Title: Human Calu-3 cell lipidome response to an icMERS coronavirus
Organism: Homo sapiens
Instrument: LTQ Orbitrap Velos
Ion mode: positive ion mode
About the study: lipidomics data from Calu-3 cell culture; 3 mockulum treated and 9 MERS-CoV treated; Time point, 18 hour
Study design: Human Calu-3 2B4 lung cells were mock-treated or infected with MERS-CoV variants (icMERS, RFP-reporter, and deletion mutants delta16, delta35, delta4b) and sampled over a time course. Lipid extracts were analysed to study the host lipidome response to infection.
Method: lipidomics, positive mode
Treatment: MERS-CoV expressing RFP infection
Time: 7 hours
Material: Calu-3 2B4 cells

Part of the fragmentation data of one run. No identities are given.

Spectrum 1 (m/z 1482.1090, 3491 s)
mz: 184.073 125.000 1335.818 185.077 98.984 198.087
Int.: 1.00 0.13 0.05 0.04 0.03 0.03

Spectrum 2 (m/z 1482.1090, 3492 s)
mz: 720.682 762.758 734.633 747.790 776.742 735.684 748.726 752.746 1423.451 753.680 729.713 1335.877 746.752 754.704 736.802 945.819 719.617 761.814 721.707 763.755 391.302 718.650
Int.: 1.00 0.92 0.25 0.22 0.19 0.17 0.16 0.15 0.13 0.12 0.12 0.12 0.11 0.10 0.10 0.10 0.10 0.07 0.05 0.05 0.05 0.04

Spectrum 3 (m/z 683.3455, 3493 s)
mz: 309.257 666.049 537.573 563.623 339.949 559.662 291.250 584.583 585.610 562.503 664.635 311.296 442.232 283.304 625.670 370.398 536.586 647.677 666.764 441.307 308.100 627.419
Int.: 1.00 0.90 0.52 0.44 0.31 0.24 0.17 0.14 0.14 0.13 0.12 0.09 0.07 0.07 0.06 0.04 0.04 0.04 0.04 0.03 0.03 0.03

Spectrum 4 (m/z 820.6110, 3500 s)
mz: 184.013 761.613 760.630 552.395 679.592 759.692 508.369 635.682
Int.: 1.00 0.58 0.47 0.09 0.05 0.04 0.03 0.02

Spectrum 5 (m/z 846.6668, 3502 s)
mz: 787.595 788.661 183.950 661.682 786.551 705.640 828.680 663.680 283.289 552.437 660.630
Int.: 1.00 0.63 0.37 0.35 0.16 0.16 0.07 0.03 0.03 0.02 0.02

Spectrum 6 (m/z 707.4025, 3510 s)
mz: 351.350 690.412 322.003 333.361 689.703 609.593 184.005 587.639 439.365 688.713 583.631 237.252
Int.: 1.00 0.38 0.34 0.29 0.14 0.12 0.09 0.06 0.04 0.03 0.02 0.02

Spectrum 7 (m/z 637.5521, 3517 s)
mz: 307.278 581.284 619.592 305.324 311.180 289.312 563.668 601.678 201.072 227.160 333.331 293.222 213.145 525.418 329.286 579.605
Int.: 1.00 0.35 0.34 0.08 0.07 0.06 0.04 0.03 0.03 0.03 0.02 0.02 0.02 0.02 0.02 0.02

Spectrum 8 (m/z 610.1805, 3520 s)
mz: 355.070 221.084 281.051 285.010 400.984 149.045 266.999 299.061 415.037 239.095 147.066 418.995 344.976 326.966 489.055
Int.: 1.00 0.32 0.21 0.18 0.15 0.13 0.13 0.12 0.10 0.08 0.06 0.04 0.03 0.03 0.02

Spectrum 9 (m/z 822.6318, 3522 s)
mz: 183.999 681.633 763.590 762.697
Int.: 1.00 0.15 0.04 0.02

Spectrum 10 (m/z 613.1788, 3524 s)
mz: 357.067 358.067 356.070 355.069 221.084 222.085 149.045 403.982 223.081 282.051 281.050 283.048 286.009 287.006 402.983 285.010 418.034 300.062 268.996 301.059 239.094 284.049
Int.: 1.00 0.96 0.82 0.44 0.40 0.25 0.24 0.20 0.19 0.19 0.17 0.17 0.16 0.16 0.16 0.15 0.13 0.12 0.12 0.12 0.11 0.11

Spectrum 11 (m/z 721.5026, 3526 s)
mz: 183.951 184.958 580.557 581.702 597.566 663.513 185.973 598.628 703.657 705.596 704.678
Int.: 1.00 0.22 0.09 0.06 0.06 0.04 0.03 0.03 0.03 0.02 0.02

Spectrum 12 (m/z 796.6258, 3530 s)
mz: 655.709 184.067 736.667 737.648 654.867 656.331
Int.: 1.00 0.41 0.11 0.06 0.02 0.02

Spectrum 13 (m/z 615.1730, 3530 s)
mz: 358.068 357.068 359.065 360.065 223.081 356.071 287.007 221.084 222.085 283.048 149.045 288.007 268.996 151.041 403.982 284.048 224.082 405.980 404.980 269.996 301.059 355.069
Int.: 1.00 0.67 0.59 0.44 0.36 0.27 0.27 0.24 0.21 0.21 0.21 0.19 0.19 0.18 0.18 0.18 0.18 0.17 0.16 0.14 0.13 0.13

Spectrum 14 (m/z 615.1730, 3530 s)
mz: 358.069 357.097 359.071 360.061 356.088 582.224 355.077 598.281 223.030 283.994 283.074 374.111 375.096 376.203 373.208 222.101 269.020 224.022 282.135 581.298 285.070 221.125
Int.: 1.00 0.64 0.60 0.47 0.26 0.11 0.08 0.05 0.05 0.05 0.04 0.04 0.04 0.03 0.03 0.03 0.03 0.03 0.03 0.02 0.02 0.02

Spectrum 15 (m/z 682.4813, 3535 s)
mz: 665.607 311.338 664.889 297.304 537.632 664.102 584.675 312.356 647.685 673.681 203.108 640.715 398.490 283.288 570.510 622.492 629.372 625.530 149.054 611.450 646.711 562.659
Int.: 1.00 0.52 0.50 0.33 0.22 0.19 0.13 0.11 0.11 0.09 0.08 0.08 0.08 0.07 0.07 0.07 0.07 0.07 0.07 0.07 0.07 0.06

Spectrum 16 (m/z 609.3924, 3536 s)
mz: 497.272 355.069 553.334 496.268 221.084 281.051 441.209 285.009 552.330 440.207 400.984 149.045 415.036 609.398 495.262 266.999 299.061 327.067 239.093 489.060 101.886 395.021
Int.: 1.00 0.93 0.58 0.48 0.23 0.15 0.10 0.10 0.10 0.10 0.09 0.08 0.08 0.08 0.07 0.07 0.06 0.04 0.03 0.02 0.02 0.02

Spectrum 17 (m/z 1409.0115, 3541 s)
mz: 1391.082 1118.910 746.606 1349.673 783.221 1370.893 1319.189 1055.861 811.150 837.748 1192.880 1152.897 1099.259 1175.979 786.196 1208.041 1350.773 627.934 940.023 310.363 685.743 1367.790
Int.: 1.00 0.82 0.64 0.62 0.62 0.59 0.58 0.55 0.50 0.44 0.40 0.39 0.38 0.37 0.37 0.36 0.36 0.35 0.34 0.33 0.29 0.28

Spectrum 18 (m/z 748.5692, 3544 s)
mz: 607.657 184.023 606.727 605.659 185.003
Int.: 1.00 0.27 0.15 0.09 0.06

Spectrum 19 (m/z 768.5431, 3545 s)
mz: 725.596 627.657 709.654 645.694 686.569 163.948 605.692 407.407 708.698 406.371
Int.: 1.00 0.54 0.38 0.05 0.04 0.04 0.03 0.03 0.03 0.03

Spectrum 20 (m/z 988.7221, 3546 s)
mz: 970.946 646.710 928.788 971.963 811.705 639.622 958.476 810.702 866.706 706.506 929.471 903.327 850.728 980.857 352.283 369.217 542.674 973.444 907.950 905.159 826.918 616.536
Int.: 1.00 0.34 0.33 0.29 0.25 0.17 0.14 0.13 0.13 0.13 0.13 0.13 0.11 0.10 0.10 0.10 0.10 0.10 0.09 0.09 0.09 0.09

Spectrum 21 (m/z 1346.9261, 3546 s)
mz: 1046.345 1329.070 1158.776 1285.174 1059.215 788.968 770.524 796.693 461.430 1258.218 982.690 746.602 810.839 794.204
Int.: 1.00 0.92 0.82 0.81 0.78 0.56 0.56 0.48 0.46 0.34 0.31 0.26 0.18 0.10

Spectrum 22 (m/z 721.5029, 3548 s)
mz: 184.019 580.574 185.029 597.664 702.697 703.713 704.611 311.359 442.371
Int.: 1.00 0.15 0.10 0.05 0.03 0.02 0.02 0.02 0.02

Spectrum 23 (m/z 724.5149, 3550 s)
mz: 364.258 681.534 600.570 361.255 706.440 599.570 577.573 386.311 583.578 578.679 667.260 707.502 601.623 680.918 663.608 163.944 665.617 561.479
Int.: 1.00 0.62 0.28 0.28 0.19 0.19 0.10 0.08 0.07 0.06 0.05 0.04 0.03 0.03 0.03 0.02 0.02 0.02

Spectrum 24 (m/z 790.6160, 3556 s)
mz: 184.027 185.020 185.996 747.657
Int.: 1.00 0.19 0.03 0.03

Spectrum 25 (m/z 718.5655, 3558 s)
mz: 577.612 379.298 184.013 378.316 380.293 393.335 700.619 340.327 392.351 394.335 339.310 341.302 699.682 365.332 364.354 326.333 366.287 325.277 354.337 327.341 478.392 355.391
Int.: 1.00 0.99 0.67 0.64 0.58 0.36 0.36 0.26 0.22 0.19 0.16 0.15 0.10 0.09 0.09 0.07 0.06 0.05 0.04 0.04 0.04 0.02

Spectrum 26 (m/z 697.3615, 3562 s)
mz: 323.370 680.442 340.046 305.339 679.816 678.836
Int.: 1.00 0.41 0.31 0.19 0.16 0.03

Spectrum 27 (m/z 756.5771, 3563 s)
mz: 393.337 392.373 394.325 364.339 738.659 365.322 697.577 615.653 363.354 737.674 366.287 295.359
Int.: 1.00 0.73 0.50 0.41 0.28 0.27 0.21 0.19 0.18 0.08 0.05 0.02

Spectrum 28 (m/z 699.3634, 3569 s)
mz: 323.302 682.346 325.328 324.281 681.500 341.972 340.037 305.341 341.028 307.380 306.377 680.527 679.874
Int.: 1.00 0.99 0.51 0.49 0.24 0.22 0.21 0.21 0.16 0.09 0.08 0.04 0.02

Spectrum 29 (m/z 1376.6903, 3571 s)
mz: 1359.148 1316.161 701.740 1245.199 1188.639 1215.862 728.903 768.610 849.687 1317.138 1332.035 837.769 1086.070 1095.780 798.845 877.766 821.883 807.691 816.522 822.671 1056.591 510.564
Int.: 1.00 0.97 0.94 0.90 0.89 0.86 0.77 0.68 0.67 0.67 0.63 0.61 0.60 0.56 0.52 0.52 0.49 0.44 0.44 0.42 0.41 0.40

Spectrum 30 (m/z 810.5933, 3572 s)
mz: 146.982 627.531 184.073 605.550 751.524 628.535 810.599 606.553 752.528 467.253 265.252
Int.: 1.00 0.80 0.70 0.48 0.26 0.16 0.11 0.09 0.06 0.05 0.02

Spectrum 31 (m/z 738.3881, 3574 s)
mz: 695.633 294.283 295.326 378.288 400.281 720.718 679.596 597.657 615.663 694.683 575.666 721.710 414.271 613.789 163.931 614.780 482.464 640.505 361.246 266.302 267.293
Int.: 1.00 0.13 0.13 0.10 0.07 0.07 0.06 0.05 0.05 0.04 0.04 0.04 0.04 0.03 0.03 0.03 0.03 0.03 0.03 0.02 0.02

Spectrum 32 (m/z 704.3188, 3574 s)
mz: 704.322 184.073 422.043 447.185 98.968 192.109 201.763
Int.: 1.00 0.12 0.04 0.03 0.03 0.03 0.03

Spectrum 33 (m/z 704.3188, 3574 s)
mz: 563.644 365.380 184.036 364.276 686.750 366.379 392.387 340.387 685.663 378.350 687.697 341.386 644.724 684.765 185.162 615.699 641.898 311.289 368.440
Int.: 1.00 0.85 0.83 0.63 0.45 0.39 0.24 0.23 0.22 0.13 0.12 0.09 0.05 0.05 0.05 0.05 0.04 0.04 0.04

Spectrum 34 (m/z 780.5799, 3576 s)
mz: 418.315 639.623 393.301 364.250 392.319 762.632 390.294 417.372 721.550 394.309 388.327 363.307 389.324 391.344 387.305 421.309 420.335 761.619 736.566 422.354 497.302 266.249
Int.: 1.00 0.90 0.72 0.64 0.61 0.47 0.41 0.39 0.36 0.31 0.28 0.26 0.18 0.16 0.16 0.15 0.12 0.11 0.07 0.06 0.06 0.04

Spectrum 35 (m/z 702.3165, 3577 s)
mz: 364.296 339.298 684.562 392.372
Int.: 1.00 0.24 0.18 0.03

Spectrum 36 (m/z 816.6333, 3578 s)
mz: 184.031 185.029 757.635 186.062 693.549 631.672 773.583 798.789 369.244
Int.: 1.00 0.26 0.16 0.10 0.08 0.08 0.06 0.04 0.03

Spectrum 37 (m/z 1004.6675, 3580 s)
mz: 948.705 786.589 219.128 550.368 384.253 986.864 834.644 820.715 892.682 466.357 494.364 602.368 836.498 568.410 640.345 325.249 808.603 696.512 674.538 730.622 752.577 365.308
Int.: 1.00 0.46 0.31 0.26 0.20 0.17 0.16 0.13 0.11 0.10 0.10 0.10 0.10 0.10 0.10 0.10 0.09 0.08 0.08 0.08 0.07 0.07

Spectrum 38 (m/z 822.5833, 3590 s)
mz: 681.657 184.008 763.633 762.664 682.275
Int.: 1.00 0.15 0.10 0.10 0.03

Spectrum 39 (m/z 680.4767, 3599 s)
mz: 662.545 663.574 624.536 535.617 311.274 620.583 561.558 622.725 410.390 621.601 395.487 598.438 409.380 630.775 423.360 644.920 619.648 599.467 534.394 581.316 645.713 626.860
Int.: 1.00 0.40 0.17 0.15 0.14 0.14 0.12 0.11 0.09 0.08 0.08 0.08 0.08 0.07 0.07 0.07 0.06 0.06 0.06 0.06 0.06 0.06

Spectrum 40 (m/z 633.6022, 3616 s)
mz: 633.594 615.642 616.625 573.509 265.302 293.318 575.627 559.522 597.618 264.261 591.559 545.440 295.370 321.264 267.272 353.366 349.371 557.627 342.310 587.597 343.314 517.625
Int.: 1.00 0.44 0.07 0.07 0.06 0.05 0.04 0.03 0.03 0.03 0.03 0.02 0.02 0.02 0.02 0.02 0.02 0.02 0.02 0.02 0.02 0.02

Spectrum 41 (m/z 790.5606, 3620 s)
mz: 605.593 183.957 184.971 747.559 606.260 186.070
Int.: 1.00 0.57 0.13 0.05 0.02 0.02

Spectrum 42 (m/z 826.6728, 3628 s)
mz: 184.073 685.552 783.528 185.077 164.008 120.966 487.221 222.014 335.331 186.078 605.549 703.564 146.982 627.532 145.998 663.570 473.298 125.000
Int.: 1.00 0.27 0.26 0.17 0.16 0.11 0.10 0.07 0.07 0.06 0.04 0.04 0.03 0.03 0.03 0.02 0.02 0.02

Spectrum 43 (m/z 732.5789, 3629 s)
mz: 393.371 392.411 394.346 365.362 714.703 364.362 366.344 340.379 368.400 339.371 341.385 369.400 367.397 184.069 591.710 713.751
Int.: 1.00 0.63 0.61 0.60 0.46 0.44 0.30 0.25 0.20 0.16 0.15 0.14 0.11 0.08 0.06 0.06

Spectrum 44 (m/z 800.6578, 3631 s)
mz: 184.005 659.697 757.554 185.051 782.721 658.758 740.661 741.722 186.025 615.768 657.709 781.916
Int.: 1.00 0.53 0.23 0.18 0.12 0.06 0.05 0.04 0.04 0.04 0.03 0.03

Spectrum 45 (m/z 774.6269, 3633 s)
mz: 184.073 185.077 186.077 125.000
Int.: 1.00 0.13 0.04 0.03

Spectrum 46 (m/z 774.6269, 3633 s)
mz: 183.961 184.925 505.373 731.539 185.938 504.366
Int.: 1.00 0.15 0.05 0.04 0.03 0.03

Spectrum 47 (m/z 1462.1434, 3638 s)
mz: 731.734 732.750 730.865 393.399 982.814 982.006 392.301 851.776 713.011 339.169 1334.244 1038.251 1401.289 340.230 1443.636 1406.864 590.761 1050.688 1388.520 591.601 1318.398 954.972
Int.: 1.00 0.48 0.46 0.43 0.40 0.39 0.23 0.22 0.22 0.18 0.16 0.15 0.14 0.12 0.12 0.12 0.12 0.11 0.10 0.08 0.08 0.07

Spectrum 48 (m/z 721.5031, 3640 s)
mz: 184.009 703.720 185.002 580.676 661.431 702.750 597.551 663.639 371.092
Int.: 1.00 0.12 0.11 0.03 0.03 0.03 0.02 0.02 0.02

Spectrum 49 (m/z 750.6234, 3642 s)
mz: 183.951 184.953 185.949 707.557 626.605
Int.: 1.00 0.26 0.10 0.04 0.03

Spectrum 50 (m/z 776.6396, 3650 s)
mz: 184.073 185.077 652.600 186.077
Int.: 1.00 0.22 0.10 0.08

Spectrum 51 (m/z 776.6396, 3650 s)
mz: 184.021 652.628 184.979 185.984 653.289 733.656
Int.: 1.00 0.53 0.21 0.05 0.03 0.02

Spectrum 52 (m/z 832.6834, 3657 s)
mz: 691.640 773.471 789.481 633.652 447.351 814.709 418.313 647.606 823.434 184.029 803.453 448.406 446.470 774.611 444.400 415.383 745.655 605.708 630.766 815.785 387.310 824.303
Int.: 1.00 0.17 0.14 0.14 0.12 0.11 0.11 0.10 0.09 0.09 0.08 0.08 0.07 0.06 0.04 0.04 0.04 0.03 0.03 0.03 0.02 0.02

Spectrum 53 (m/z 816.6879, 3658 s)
mz: 184.073 185.077 186.077 125.000 187.081
Int.: 1.00 0.29 0.20 0.04 0.02

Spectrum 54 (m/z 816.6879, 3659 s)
mz: 183.994 184.953 798.730 185.955 631.610 757.473 773.576 807.387 186.962 799.677
Int.: 1.00 0.35 0.28 0.24 0.18 0.12 0.10 0.05 0.04 0.03

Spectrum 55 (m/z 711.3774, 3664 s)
mz: 337.296 565.634 587.600 694.425 591.624 340.005 319.306 693.794 613.661 612.607 590.659 564.757 586.586 442.334 692.502 441.281
Int.: 1.00 0.97 0.50 0.42 0.41 0.28 0.26 0.24 0.19 0.14 0.11 0.05 0.04 0.04 0.04 0.03

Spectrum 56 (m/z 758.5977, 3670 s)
mz: 617.625 365.277 364.266 394.331 393.329 740.643 366.272 392.301 183.980 395.331 391.277 390.305 419.348 420.345 367.339 739.717 418.290 368.348 589.672 369.401
Int.: 1.00 0.38 0.30 0.21 0.20 0.20 0.20 0.15 0.13 0.13 0.12 0.08 0.07 0.05 0.04 0.04 0.04 0.03 0.02 0.02

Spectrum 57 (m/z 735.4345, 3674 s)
mz: 379.355 361.371 321.999 718.438 183.968 594.637 717.821 611.589 637.557 589.617 593.634 716.742 615.561 592.689
Int.: 1.00 0.36 0.25 0.21 0.17 0.10 0.09 0.08 0.07 0.05 0.04 0.04 0.04 0.03

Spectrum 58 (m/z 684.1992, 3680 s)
mz: 341.017 355.069 359.028 221.084 429.088 149.045 225.043 281.051 400.984 285.010 147.065 239.095 207.032 266.999 299.061 475.003 223.063 418.995 295.103 415.037 489.055 324.986
Int.: 1.00 0.63 0.62 0.42 0.39 0.23 0.22 0.19 0.16 0.14 0.11 0.11 0.10 0.10 0.10 0.07 0.06 0.04 0.03 0.03 0.03 0.03

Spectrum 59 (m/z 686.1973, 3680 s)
mz: 343.015 341.017 221.084 357.067 361.026 355.069 359.028 342.018 431.086 149.045 356.070 225.043 360.028 429.088 281.051 223.079 402.982 207.032 430.089 285.009 147.065 222.085
Int.: 1.00 0.95 0.65 0.63 0.59 0.59 0.56 0.55 0.49 0.43 0.37 0.36 0.33 0.25 0.22 0.22 0.20 0.18 0.18 0.17 0.17 0.16

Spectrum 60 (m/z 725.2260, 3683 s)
mz: 364.265 681.536 666.531 707.650 365.231 361.301 627.574 682.524 706.630 600.595 362.291 601.706 578.662 386.167 579.620 708.652 584.463 351.407 266.242 667.374 665.507 653.497
Int.: 1.00 0.60 0.50 0.46 0.43 0.36 0.34 0.31 0.24 0.20 0.17 0.16 0.11 0.11 0.10 0.10 0.07 0.06 0.06 0.05 0.05 0.05

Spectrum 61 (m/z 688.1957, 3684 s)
mz: 343.015 357.067 361.025 345.013 344.015 342.018 221.084 223.080 341.017 149.045 431.086 358.067 359.059 362.025 363.023 433.084 356.070 355.069 225.043 360.029 222.085 432.086
Int.: 1.00 0.62 0.58 0.44 0.43 0.38 0.34 0.34 0.33 0.32 0.32 0.28 0.26 0.26 0.25 0.25 0.25 0.23 0.22 0.20 0.18 0.18

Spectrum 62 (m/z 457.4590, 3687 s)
mz: 439.444 440.438 325.263 397.348 369.287 383.312 401.368 309.337 399.254 253.085 345.293 413.399 327.308 289.322 269.142 341.278 313.237 326.296 427.295 267.147 422.459 275.218
Int.: 1.00 0.56 0.44 0.40 0.30 0.25 0.18 0.16 0.16 0.15 0.13 0.12 0.12 0.12 0.11 0.10 0.10 0.10 0.09 0.09 0.09 0.09

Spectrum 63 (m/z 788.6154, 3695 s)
mz: 183.983 184.977 771.717 664.621 691.552
Int.: 1.00 0.10 0.04 0.04 0.03
